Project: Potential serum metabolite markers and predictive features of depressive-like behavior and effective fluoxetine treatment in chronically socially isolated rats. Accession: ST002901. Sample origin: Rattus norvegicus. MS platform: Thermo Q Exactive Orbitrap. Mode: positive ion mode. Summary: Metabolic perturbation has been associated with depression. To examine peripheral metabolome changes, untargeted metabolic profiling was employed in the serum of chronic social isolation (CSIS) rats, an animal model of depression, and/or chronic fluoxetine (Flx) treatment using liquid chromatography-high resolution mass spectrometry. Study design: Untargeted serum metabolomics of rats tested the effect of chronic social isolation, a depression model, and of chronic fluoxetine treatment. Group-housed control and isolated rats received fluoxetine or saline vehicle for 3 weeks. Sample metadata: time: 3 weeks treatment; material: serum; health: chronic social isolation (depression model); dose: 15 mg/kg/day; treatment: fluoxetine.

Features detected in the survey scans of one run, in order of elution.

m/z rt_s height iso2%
74.0964 1527 1.8e6 -
118.0860 1530 1.2e6 -
83.0403 1530 4.7e4 -
133.0630 1533 2.5e4 -
167.9983 1540 4.0e4 -
83.0807 1543 4.6e4 -
105.0423 1546 8.9e5 -
64.0159 1546 8.7e5 -
83.0686 1546 7.5e4 -
82.0480 1550 2.7e5 -
240.1056 1550 7.0e4 -
83.0816 1550 4.7e4 -
105.0422 1553 7.7e5 -
83.0732 1553 2.4e4 -
74.0600 1560 3.5e5 -
144.9819 1563 1.2e6 -
146.9801 1563 5.1e5 -
130.1588 1563 5.1e5 -
83.0687 1566 8.0e4 -
83.0521 1566 6.6e4 -
105.0423 1569 7.2e5 -
84.0572 1573 5.0e5 -
147.9834 1573 2.6e4 -
132.1017 1576 6.5e5 -
114.0660 1576 3.8e5 -
130.0861 1576 3.4e5 -
108.0680 1576 2.9e5 -
183.9885 1576 5.7e4 -
133.0631 1593 3.5e4 -
74.0964 1596 1.3e6 -
72.0807 1596 1.7e5 -
83.0687 1596 6.3e4 -
144.9819 1599 1.0e6 -
90.0548 1599 4.1e5 -
88.0391 1599 4.1e5 -
240.1056 1599 5.4e4 -
103.9551 1603 3.8e4 -
64.0159 1609 7.1e5 -
60.0446 1609 4.0e5 -
67.0417 1609 2.2e5 -
84.0609 1609 2.5e4 -
132.1017 1612 7.3e5 -
72.0807 1612 1.7e5 -
83.0684 1612 9.1e4 -
145.9852 1612 4.7e4 -
96.0572 1612 3.0e4 -
192.9441 1612 2.1e4 -
83.0576 1622 6.2e5 -
151.0963 1622 1.2e5 -
83.0517 1622 1.1e5 -
232.9884 1622 2.6e4 -
90.0548 1626 3.8e5 -
70.0651 1626 7.7e4 -
83.0805 1626 5.1e4 -
107.0603 1633 4.6e4 -
96.0569 1633 2.3e4 -
121.0718 1633 2.3e4 -
132.1017 1636 7.3e5 -
83.0803 1636 6.0e4 -
64.0160 1639 5.4e5 -
144.9819 1643 1.0e6 -
90.0548 1643 4.5e5 -
165.9252 1643 2.8e4 -
83.0575 1646 6.6e5 -
146.9801 1646 4.5e5 -
82.0480 1646 3.6e5 -
79.0290 1646 3.5e5 -
72.0807 1646 1.8e5 -
83.0686 1646 1.2e5 -
83.0518 1646 1.1e5 -
106.0524 1646 5.6e4 -
238.1036 1646 5.0e4 -
83.0806 1649 4.5e4 -
83.0692 1659 5.1e4 -
133.0629 1663 2.9e4 -
132.1017 1666 7.5e5 -
235.0893 1666 3.5e4 -
96.0573 1666 3.0e4 -
61.0398 1669 1.3e6 -
118.0861 1669 1.2e6 -
84.0573 1669 7.4e5 -
88.0391 1669 5.5e5 -
130.0861 1669 4.3e5 -
67.0417 1669 2.3e5 -
100.0789 1669 3.9e4 -
72.0808 1673 1.7e5 -
106.0524 1673 5.3e4 -
133.0632 1676 3.0e4 -
121.0394 1676 2.1e4 -
79.9898 1683 2.6e4 -
118.0861 1686 1.1e6 -
74.0964 1686 6.3e5 -
83.0515 1686 1.1e5 -
83.0802 1686 7.0e4 -
82.0526 1686 5.1e4 -
104.0704 1689 2.5e5 -
83.0577 1693 7.9e5 -
67.0417 1693 2.5e5 -
83.0524 1693 1.2e5 -
81.0470 1693 4.9e4 -
822.7502 1693 2.1e4 -
83.0811 1696 8.4e4 -
111.0201 1696 2.3e4 -
84.0573 1699 6.8e5 -
83.0742 1699 3.4e4 -
130.0861 1703 4.1e5 -
64.0159 1703 3.2e5 -
84.0806 1706 8.1e5 -
74.0964 1706 5.3e5 -
83.0681 1706 1.3e5 -
106.0524 1706 4.5e4 -
92.0367 1706 3.1e4 -
131.5334 1706 2.9e4 -
759.5695 1706 2.4e4 -
223.1061 1706 2.3e4 -
132.0652 1706 2.2e4 -
124.0885 1710 4.7e4 -
61.0398 1713 1.9e6 -
83.0398 1713 1.0e5 -
172.9560 1713 6.8e4 -
100.0723 1713 4.9e4 -
786.5969 1713 2.7e4 -
118.0861 1716 1.1e6 -
88.0391 1716 5.9e5 -
110.0198 1716 2.7e5 -
72.0807 1716 1.8e5 -
110.5216 1716 3.2e4 -
101.0725 1716 3.1e4 -
782.5657 1716 2.8e4 -
60.0446 1720 1.3e6 -
132.1017 1720 7.3e5 -
76.0393 1720 5.7e4 -
100.0789 1720 4.7e4 -
84.0573 1723 8.8e5 -
82.0480 1723 3.1e5 -
83.0802 1723 7.3e4 -
758.5663 1723 4.9e4 -
810.5965 1723 3.5e4 -
109.5213 1723 2.5e4 -
88.0391 1726 5.6e5 -
102.0660 1726 3.8e5 -
130.5332 1726 3.6e4 -
141.1020 1726 3.5e4 -
199.9749 1726 2.9e4 -
240.1053 1726 2.6e4 -
84.0573 1730 9.5e5 -
83.0576 1730 9.2e5 -
145.0493 1730 9.0e4 -
215.9794 1730 3.0e4 -
191.9617 1730 2.3e4 -
229.1987 1730 2.2e4 -
213.9825 1733 1.0e5 -
83.0704 1733 7.7e4 -
60.0446 1737 1.4e6 -
83.0516 1737 1.9e5 -
83.0813 1737 6.7e4 -
84.0573 1740 8.8e5 -
101.0708 1740 1.8e5 -
83.0678 1740 1.4e5 -
83.0689 1740 1.4e5 -
83.0803 1740 9.9e4 -
118.0861 1743 9.5e5 -
174.9531 1747 2.2e4 -
130.0497 1750 2.9e4 -
127.0387 1753 4.3e4 -
230.9146 1753 2.2e4 -
241.0012 1753 2.0e4 -
118.0860 1757 1.3e6 -
83.0628 1757 8.4e5 -
88.0391 1757 5.9e5 -
62.0368 1757 2.0e4 -
342.3358 1760 8.1e5 -
86.0962 1760 6.9e5 -
74.0963 1760 4.9e5 -
366.3357 1760 4.4e5 -
370.3670 1760 3.9e5 -
390.3357 1760 2.5e5 -
368.3514 1760 2.0e5 -
118.1224 1760 1.5e5 -
83.0402 1760 9.4e4 -
146.1172 1760 3.6e4 -
129.1384 1760 3.1e4 -
123.0804 1760 3.1e4 -
62.0431 1760 2.7e4 -
283.2622 1760 2.4e4 -
140.0679 1760 2.1e4 -
83.0582 1764 9.5e5 -
61.0398 1774 1.4e6 -
118.0861 1774 9.7e5 -
72.0807 1774 1.7e5 -
84.0610 1774 3.5e4 -
64.0160 1781 2.3e5 -
104.1068 1784 1.5e6 -
74.0964 1784 3.7e5 -
184.9327 1784 2.4e4 -
61.0398 1788 1.1e6 -
100.0790 1791 2.9e4 -
61.0398 1794 1.0e6 -
132.1017 1798 8.4e5 -
130.0861 1798 4.6e5 -
